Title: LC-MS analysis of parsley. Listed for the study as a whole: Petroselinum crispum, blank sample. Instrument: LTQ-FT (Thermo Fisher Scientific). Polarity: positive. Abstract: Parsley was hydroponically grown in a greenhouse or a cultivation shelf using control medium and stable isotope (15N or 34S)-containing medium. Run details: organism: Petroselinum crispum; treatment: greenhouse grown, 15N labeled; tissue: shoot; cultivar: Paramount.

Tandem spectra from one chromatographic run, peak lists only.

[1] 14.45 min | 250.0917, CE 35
231.9083[53]
219.2510[20]
208.9984[6]
208.2150[9]
203.9767[77]
203.1123[56]
179.8902[100]
173.1593[8]
153.9947[37]
136.1424[38]

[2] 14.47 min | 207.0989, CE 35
188.9660[100]
179.0590[4]
174.9310[4]
171.0424[15]
161.1032[24]
151.0622[14]
147.0036[8]
144.9529[4]
135.0681[15]
132.9984[5]

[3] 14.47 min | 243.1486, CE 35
225.1328[17]
215.1754[7]
197.0513[100]
169.0702[2]
158.9761[3]
144.9744[16]
129.0801[26]
99.0616[4]
84.9874[20]
70.9885[2]

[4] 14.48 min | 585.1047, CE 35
567.6401[55]
526.0499[25]
523.9841[20]
496.2275[14]
453.3281[100]
411.1401[21]
380.9836[22]
377.2415[15]
349.1496[32]
334.0999[14]

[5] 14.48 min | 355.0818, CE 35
337.1687[28]
326.3817[100]
313.2872[6]
311.1657[5]
266.9651[5]
207.0633[6]
193.1010[6]
180.9464[5]
175.0383[10]
151.0243[12]

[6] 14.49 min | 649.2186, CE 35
630.8008[100]
516.5783[20]
501.1713[15]
456.9576[20]
445.0818[73]
397.6708[14]
365.0797[26]
325.1329[54]
309.3153[21]
306.9358[27]

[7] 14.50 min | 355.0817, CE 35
337.1920[36]
327.3916[21]
326.3196[100]
325.3560[10]
319.0381[8]
313.2531[5]
311.0181[6]
274.1642[5]
174.9144[15]
151.0618[7]

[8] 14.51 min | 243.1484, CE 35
225.0179[19]
215.1030[5]
197.1281[100]
169.0415[4]
158.8425[2]
153.0763[2]
144.9349[24]
129.0601[38]
99.0735[4]
85.0003[29]

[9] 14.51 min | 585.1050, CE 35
568.1127[61]
567.5035[54]
539.7507[52]
523.8931[82]
494.0314[44]
453.2104[65]
423.7452[100]
411.6985[65]
393.7633[72]
382.0132[58]

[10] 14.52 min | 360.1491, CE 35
343.9267[22]
342.9912[100]
342.2700[52]
325.8223[25]
324.9545[24]
299.1487[20]
288.7935[20]
269.0474[92]
231.1251[22]
199.1470[52]

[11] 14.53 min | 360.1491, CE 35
342.7801[100]
341.3868[30]
324.8737[89]
324.2047[29]
306.9276[9]
288.9494[20]
198.1900[5]
197.0496[7]
180.0385[7]
126.9636[6]

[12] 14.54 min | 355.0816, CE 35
337.0259[36]
327.3205[26]
326.3656[100]
319.1384[6]
313.1273[14]
309.2169[7]
265.2878[6]
192.7823[6]
175.0542[10]
150.9595[18]

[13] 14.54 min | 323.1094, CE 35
304.9431[100]
286.9661[23]
278.9779[12]
276.9207[28]
260.9680[62]
232.8856[32]
207.2482[12]
188.8867[4]
161.1088[4]
119.0510[68]

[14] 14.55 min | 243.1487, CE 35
224.9690[14]
215.1718[7]
197.9910[3]
196.9764[100]
169.0229[6]
153.0963[3]
145.0410[23]
129.1228[28]
99.0334[6]
85.0783[25]

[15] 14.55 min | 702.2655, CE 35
684.0676[50]
654.3151[48]
613.2401[27]
611.9699[48]
603.8864[51]
570.0380[24]
553.8193[36]
536.2722[100]
495.7897[41]
469.0096[29]

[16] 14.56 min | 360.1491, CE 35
342.8059[96]
342.0211[7]
341.3424[45]
324.9297[100]
324.2878[20]
306.7594[19]
288.7924[21]
258.8297[5]
198.1245[8]
180.0408[5]

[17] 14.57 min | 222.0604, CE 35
204.8916[12]
203.9933[9]
186.8187[100]
168.9896[8]
112.9964[10]

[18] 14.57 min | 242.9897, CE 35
225.0992[12]
224.0419[5]
215.1452[4]
197.0548[100]
169.0820[5]
159.0666[3]
145.0913[15]
129.0444[26]
99.0868[2]
84.9770[23]

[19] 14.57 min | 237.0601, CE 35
221.2707[3]
219.0989[11]
204.9287[3]
201.0598[2]
191.0854[8]
177.0660[6]
167.0729[18]
166.0908[100]
152.0839[2]
151.0834[10]

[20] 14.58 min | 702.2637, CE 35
684.5280[60]
655.3727[46]
627.1148[46]
536.2780[100]
535.6325[91]
528.5172[37]
512.2585[77]
489.5030[29]
474.0381[32]
335.2187[41]

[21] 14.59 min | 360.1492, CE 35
342.9558[70]
342.3459[22]
324.9178[100]
324.3114[16]
323.3621[5]
306.8923[10]
306.1272[5]
289.1382[11]
198.1828[7]
180.0768[8]

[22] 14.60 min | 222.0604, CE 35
204.8219[18]
203.8816[10]
186.9537[100]
186.2321[15]
168.9780[10]
151.9324[1]
142.9604[1]
112.9161[9]

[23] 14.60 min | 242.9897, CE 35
225.0966[9]
224.1880[5]
215.2007[4]
197.0576[100]
195.9517[5]
145.0893[18]
129.0571[30]
126.8748[4]
99.0806[4]
85.0792[22]

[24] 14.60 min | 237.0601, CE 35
221.1165[4]
219.0412[14]
209.1061[2]
190.9899[5]
180.1370[3]
177.0759[5]
167.0685[17]
166.0109[100]
151.0405[11]
106.9707[2]

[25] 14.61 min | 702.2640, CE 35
684.1305[100]
655.9845[20]
604.1317[17]
582.2059[18]
536.1000[88]
528.1936[30]
520.0874[14]
498.0739[24]
494.3635[26]
420.1944[17]

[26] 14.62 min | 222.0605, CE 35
204.8353[10]
204.0588[13]
186.7733[100]
168.9465[9]
152.0781[2]
142.9426[1]
112.9664[7]

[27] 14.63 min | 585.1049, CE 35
566.5346[17]
495.2288[9]
492.9794[11]
453.1943[30]
450.8542[17]
423.1444[34]
409.0333[15]
405.1380[9]
381.1387[100]
293.1470[9]

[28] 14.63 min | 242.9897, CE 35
225.0588[11]
215.2002[4]
197.0029[100]
169.0317[6]
159.0533[4]
144.9646[19]
128.9864[35]
126.9609[3]
98.9277[4]
84.9567[22]

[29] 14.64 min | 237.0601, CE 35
221.2204[2]
218.9190[12]
201.1611[1]
191.0416[6]
180.1451[3]
179.0643[1]
177.1380[1]
166.9799[20]
166.0022[100]
151.1147[7]

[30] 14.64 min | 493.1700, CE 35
475.2127[3]
474.3102[5]
449.3329[3]
448.2237[3]
447.2637[5]
379.2996[3]
361.2596[3]
359.1164[3]
228.9120[3]
151.0576[100]

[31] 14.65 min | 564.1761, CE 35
547.2733[56]
546.3497[34]
501.8728[23]
413.9926[26]
398.1342[23]
395.8011[28]
394.6540[22]
372.0967[30]
360.0893[47]
312.9689[100]

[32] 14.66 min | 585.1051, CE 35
566.9005[34]
523.1622[15]
493.2208[33]
452.9940[47]
423.2159[43]
409.2777[25]
404.9076[17]
392.9942[10]
381.1076[100]
333.0796[12]

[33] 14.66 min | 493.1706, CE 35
475.0445[20]
447.1529[19]
403.0092[4]
379.0414[8]
360.9975[4]
332.1594[5]
331.0250[9]
313.0183[11]
247.1890[5]
150.9691[100]

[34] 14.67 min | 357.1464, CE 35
321.0817[9]
314.2850[12]
311.2690[9]
297.2795[7]
227.1040[6]
217.0855[7]
207.1213[10]
195.0107[100]
177.0537[31]
161.0256[13]

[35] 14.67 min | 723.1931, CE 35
663.3366[97]
645.2237[100]
560.0177[39]
544.1500[37]
519.2258[68]
459.4016[54]
443.3564[43]
369.2874[50]
365.0876[50]
275.1512[65]

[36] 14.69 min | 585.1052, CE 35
567.4462[22]
566.7498[41]
522.8924[17]
503.2988[16]
495.2855[17]
493.2731[19]
453.2231[35]
450.8850[18]
423.1119[33]
381.1781[100]

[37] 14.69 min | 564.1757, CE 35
547.1561[78]
544.9765[54]
414.0406[29]
402.2000[29]
392.0344[27]
385.8032[24]
371.0095[100]
360.0709[82]
312.8856[83]
254.9813[56]

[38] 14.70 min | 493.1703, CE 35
461.2805[2]
447.0424[11]
379.1636[3]
373.4308[2]
372.1866[2]
361.2089[5]
330.9024[5]
312.8248[6]
247.0737[4]
150.9656[100]

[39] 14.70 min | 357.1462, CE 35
339.2833[44]
338.3636[100]
311.2312[6]
295.0860[7]
281.0409[8]
235.0915[10]
207.0489[15]
195.1368[61]
176.9501[21]
161.0938[10]

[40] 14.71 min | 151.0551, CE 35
132.9545[100]
104.9446[32]

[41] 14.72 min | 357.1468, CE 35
339.3505[70]
321.0467[9]
312.3512[11]
217.2340[11]
199.1267[12]
195.0259[100]
189.0302[12]
176.9943[22]
150.9712[9]
118.0698[9]

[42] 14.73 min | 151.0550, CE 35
132.9027[100]
104.9009[33]

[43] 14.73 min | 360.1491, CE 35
343.9115[16]
343.1018[100]
342.3049[26]
325.9438[48]
324.9192[36]
317.0939[28]
301.2699[18]
271.0430[38]
231.1657[22]
199.0558[32]

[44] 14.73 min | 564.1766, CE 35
547.2068[99]
545.9671[34]
545.0962[49]
429.7112[64]
372.2128[52]
371.2401[40]
349.1805[70]
313.1814[100]
309.2592[48]
254.9875[62]

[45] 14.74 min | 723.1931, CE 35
704.8146[34]
663.3607[100]
577.2131[32]
575.2072[46]
571.0588[56]
547.1487[72]
530.7578[81]
477.4851[32]
281.3447[32]
267.1874[53]

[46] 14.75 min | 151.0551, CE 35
132.9375[100]
105.0309[33]

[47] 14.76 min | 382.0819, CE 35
363.9699[100]
338.1093[16]
320.1035[76]
291.9297[59]
253.0127[39]
252.1695[83]
220.0568[65]
218.9783[66]
201.9989[69]
200.9170[49]

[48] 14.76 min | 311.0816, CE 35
293.2214[8]
275.1625[2]
234.9542[15]
189.0553[1]
180.9366[100]
162.9280[24]
144.9664[2]
116.9510[1]

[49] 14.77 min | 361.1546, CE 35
344.1241[21]
342.9916[100]
325.9130[18]
325.2047[39]
324.1840[15]
316.9532[32]
280.2702[15]
271.0316[21]
231.1600[25]
199.0198[25]

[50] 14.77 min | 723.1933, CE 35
705.3082[70]
620.2403[20]
616.9794[28]
606.8312[30]
552.0568[100]
441.1325[34]
367.3298[32]
310.3836[36]
309.3466[82]
262.8507[22]

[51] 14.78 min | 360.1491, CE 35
344.1077[24]
342.9519[100]
325.8659[42]
324.8991[17]
317.0719[11]
314.7263[10]
299.0579[16]
294.0834[12]
275.2032[10]
270.9894[29]

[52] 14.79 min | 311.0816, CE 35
293.0869[10]
275.0707[2]
235.0114[18]
189.0687[1]
180.9206[100]
162.9223[24]
144.9355[2]
116.9391[1]

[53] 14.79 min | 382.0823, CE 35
364.1286[98]
363.2934[27]
320.0227[83]
292.1486[34]
253.1174[25]
252.0147[88]
219.8677[59]
218.9367[74]
201.9707[100]
200.8137[74]

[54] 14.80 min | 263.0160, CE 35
245.1272[85]
244.1227[16]
235.0662[26]
227.2066[10]
218.9023[17]
217.0710[100]
205.9682[10]
173.0180[18]
148.9946[46]
131.0723[18]

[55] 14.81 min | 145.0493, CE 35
126.8721[100]
98.9290[24]
84.9318[2]

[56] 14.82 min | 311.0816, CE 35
293.0370[12]
275.0540[2]
247.1140[1]
235.0530[17]
188.9332[1]
180.9498[100]
162.9416[26]
144.9503[3]
116.9209[2]

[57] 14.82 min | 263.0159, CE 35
245.1313[88]
244.1919[11]
235.0651[19]
218.9155[13]
216.9803[100]
203.0486[15]
176.8523[10]
173.0422[15]
149.0607[37]
130.9433[8]

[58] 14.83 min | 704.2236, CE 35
538.8967[12]
520.8132[41]
450.8610[18]
414.8912[18]
365.0894[100]
364.4221[19]
347.0001[35]
328.9628[12]
287.1345[19]
219.0560[53]

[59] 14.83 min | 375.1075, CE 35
356.7418[100]
339.1746[63]
328.8904[21]
313.2230[100]
286.9715[14]
285.0319[22]
284.0324[13]
201.2545[25]
177.1647[15]
118.8337[14]

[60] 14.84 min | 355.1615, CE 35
337.2207[22]
326.3206[100]
319.3225[11]
313.2571[3]
309.3342[9]
213.9602[3]
207.1244[5]
194.9455[4]
193.1022[12]
180.9211[4]

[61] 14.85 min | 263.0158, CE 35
245.1644[71]
235.0506[15]
221.2233[11]
219.0858[11]
216.9771[100]
201.0984[8]
173.0653[11]
171.1000[10]
148.9374[28]
131.1693[9]

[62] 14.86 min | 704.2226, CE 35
650.5770[11]
533.0423[10]
520.9622[41]
450.9816[16]
364.9120[100]
347.1189[24]
328.9157[10]
286.9622[23]
269.1158[27]
219.0114[28]

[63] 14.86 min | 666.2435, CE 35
649.4599[9]
648.6492[100]
646.9282[9]
630.0770[14]
560.8675[9]
498.8553[16]
458.5213[17]
368.2480[10]
276.8015[9]
254.9204[11]

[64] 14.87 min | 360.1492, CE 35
344.1295[6]
342.9586[100]
324.9677[39]
317.1783[7]
314.7794[10]
298.7368[9]
289.8541[6]
273.0026[6]
271.0130[17]
199.1354[17]

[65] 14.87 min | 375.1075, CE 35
357.2549[100]
356.3655[84]
330.9632[18]
329.2467[69]
313.1868[74]
297.2008[23]
287.1281[23]
275.1977[21]
235.2390[19]
213.1453[21]

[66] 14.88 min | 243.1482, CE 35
225.0128[15]
215.2026[5]
199.1939[6]
197.1097[100]
168.9607[5]
159.0957[2]
145.1371[15]
128.9349[29]
99.0941[3]
85.0280[22]

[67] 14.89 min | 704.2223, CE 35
632.2169[5]
520.9752[33]
450.9568[20]
415.0027[6]
375.1572[6]
364.8296[100]
347.1600[23]
329.0386[9]
287.1066[19]
218.9860[32]

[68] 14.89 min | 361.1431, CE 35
344.0083[14]
342.8695[100]
329.2993[14]
325.9867[30]
324.7903[46]
316.9872[14]
270.9658[15]
263.1793[12]
244.8393[19]
199.1443[15]

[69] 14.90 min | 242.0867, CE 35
225.0190[30]
223.9029[93]
214.1909[13]
198.1576[13]
197.1326[74]
196.0702[100]
145.0773[12]
129.0644[15]
128.0938[23]
84.0121[19]

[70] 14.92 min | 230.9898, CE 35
212.9977[12]
212.1756[5]
185.0205[6]
171.0196[9]
143.0163[100]
127.0414[4]
124.9676[6]
114.9548[4]
84.9068[3]
70.9792[17]

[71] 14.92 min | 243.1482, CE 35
225.0829[15]
215.1106[5]
199.1236[8]
197.0011[100]
181.1319[4]
169.1476[3]
145.0985[16]
128.9877[30]
127.0805[3]
84.9464[21]

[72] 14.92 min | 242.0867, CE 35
224.9897[21]
224.0619[94]
214.1567[17]
198.1196[22]
197.1081[82]
196.0964[100]
145.0897[20]
128.9920[29]
127.9839[26]
84.0527[15]

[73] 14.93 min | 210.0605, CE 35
201.1233[1]
192.8373[100]
175.0737[5]

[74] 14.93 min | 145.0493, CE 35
126.9339[100]
98.9159[24]
84.8889[1]

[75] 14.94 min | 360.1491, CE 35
341.3643[28]
324.9161[100]
324.1420[14]
323.0309[3]
306.9807[8]
288.8686[15]
198.0644[8]
162.9453[5]
144.9391[4]
126.9506[3]

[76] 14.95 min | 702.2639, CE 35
684.0385[19]
669.2616[8]
626.2459[12]
554.5180[17]
536.9527[52]
536.2230[100]
535.2720[24]
512.3219[78]
430.1678[10]
199.9380[12]

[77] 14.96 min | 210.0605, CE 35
192.8791[100]
174.9485[5]

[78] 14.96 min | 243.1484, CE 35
224.9989[16]
215.0558[5]
199.1865[8]
197.0437[100]
196.0751[3]
181.2109[5]
169.1143[4]
145.0829[17]
129.0253[31]
85.0151[21]

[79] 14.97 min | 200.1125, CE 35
191.0977[2]
182.9891[47]
181.8945[100]
169.9893[7]
163.8073[3]
157.8116[3]
155.8744[4]
154.1545[7]
112.0576[5]
68.9418[5]

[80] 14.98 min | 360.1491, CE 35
342.8491[100]
342.0305[5]
341.4132[26]
324.9988[97]
324.2938[42]
306.8315[12]
288.9277[17]
198.0631[9]
179.8101[7]
162.9836[7]

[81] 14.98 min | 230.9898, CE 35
213.1051[18]
185.0609[7]
183.8986[5]
171.0405[11]
169.0668[3]
142.9519[100]
127.0901[3]
124.9543[6]
114.9453[4]
71.0019[18]

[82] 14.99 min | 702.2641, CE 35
683.9301[17]
601.2217[10]
589.9149[8]
554.3112[8]
536.1298[100]
535.1154[29]
512.1993[9]
504.2923[10]
481.3696[15]
394.3555[10]

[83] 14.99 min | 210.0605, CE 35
192.8557[100]
174.9857[5]

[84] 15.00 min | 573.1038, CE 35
554.9048[100]
537.0591[19]
469.2400[11]
438.9965[33]
425.1773[11]
411.1584[29]
399.0319[13]
396.9558[34]
393.0856[24]
381.0339[52]

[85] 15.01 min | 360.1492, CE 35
342.8941[99]
342.0413[10]
324.8664[100]
324.2615[30]
307.0269[6]
306.3393[7]
288.8583[15]
276.8323[7]
258.8362[4]
198.1080[5]

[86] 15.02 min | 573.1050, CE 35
555.0047[100]
537.1398[26]
439.0798[26]
410.9531[17]
398.9351[12]
396.7985[9]
392.9077[23]
380.9896[29]
320.7671[9]
306.9272[6]

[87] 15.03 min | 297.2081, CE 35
279.1692[100]
239.1245[12]
225.1915[1]
221.1333[20]
207.1132[7]
175.0756[4]
112.9584[1]

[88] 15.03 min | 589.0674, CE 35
570.8952[7]
427.0681[100]
409.0616[57]
396.8860[24]
390.9743[12]
367.0064[25]
336.7903[8]
319.0986[4]
306.9449[21]
277.0657[13]

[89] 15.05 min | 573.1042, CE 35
555.0091[100]
537.0095[15]
439.0111[38]
427.1839[8]
411.1672[19]
393.1990[9]
381.0142[61]
336.7900[12]
320.8301[10]
277.1734[10]

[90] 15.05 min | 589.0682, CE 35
570.9301[7]
427.0178[100]
408.9991[64]
396.9294[26]
391.0274[13]
366.9170[26]
337.0129[10]
319.0037[5]
306.9500[24]
277.0431[16]

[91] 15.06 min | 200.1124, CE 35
191.1176[4]
182.9538[33]
181.9198[100]
164.0669[2]
155.9888[4]
138.0081[3]
127.9755[2]
111.9850[3]
110.9876[4]
86.0046[2]

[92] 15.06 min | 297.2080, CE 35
279.1764[100]
239.0497[11]
221.1203[22]
207.0665[7]
175.1291[3]
113.0013[1]

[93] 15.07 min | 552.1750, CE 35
540.2793[38]
535.2282[56]
534.0385[100]
506.9499[34]
506.2625[38]
493.2651[46]
462.0179[74]
456.2617[84]
313.0770[57]
286.3328[32]

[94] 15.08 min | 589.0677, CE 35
570.8859[9]
426.9483[100]
408.9996[61]
397.0511[29]
390.9722[13]
367.0292[22]
336.8310[9]
318.9729[5]
306.9515[22]
277.0143[12]

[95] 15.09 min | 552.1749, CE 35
535.1594[100]
516.0949[47]
507.1749[43]
506.2496[27]
505.5035[25]
450.0510[42]
418.0335[30]
372.1130[29]
312.9182[38]
296.0360[32]

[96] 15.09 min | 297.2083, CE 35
279.1805[100]
239.1252[11]
221.1013[20]
207.0497[7]
175.0635[3]
131.0006[1]
113.0633[1]

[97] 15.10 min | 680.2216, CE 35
662.8049[21]
662.1636[20]
661.5586[13]
530.2764[18]
496.9192[13]
364.8965[100]
306.9606[21]
298.8873[41]
280.9608[25]
255.1453[23]

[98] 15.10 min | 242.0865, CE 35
224.9132[30]
223.9356[100]
197.1124[50]
196.1063[65]
188.9321[14]
153.8999[11]
144.0290[10]
128.9922[11]
128.0926[17]
84.0552[15]

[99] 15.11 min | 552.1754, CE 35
536.3884[20]
534.9024[100]
534.1452[58]
533.4103[95]
506.2805[59]
360.0027[48]
336.9446[35]
312.8876[20]
311.2031[37]
279.1062[56]

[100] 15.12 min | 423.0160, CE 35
405.0008[100]
387.1469[16]
379.2276[35]
362.9377[11]
361.1651[7]
333.0584[7]
317.1389[8]
260.9435[10]
243.0711[6]
230.9146[4]
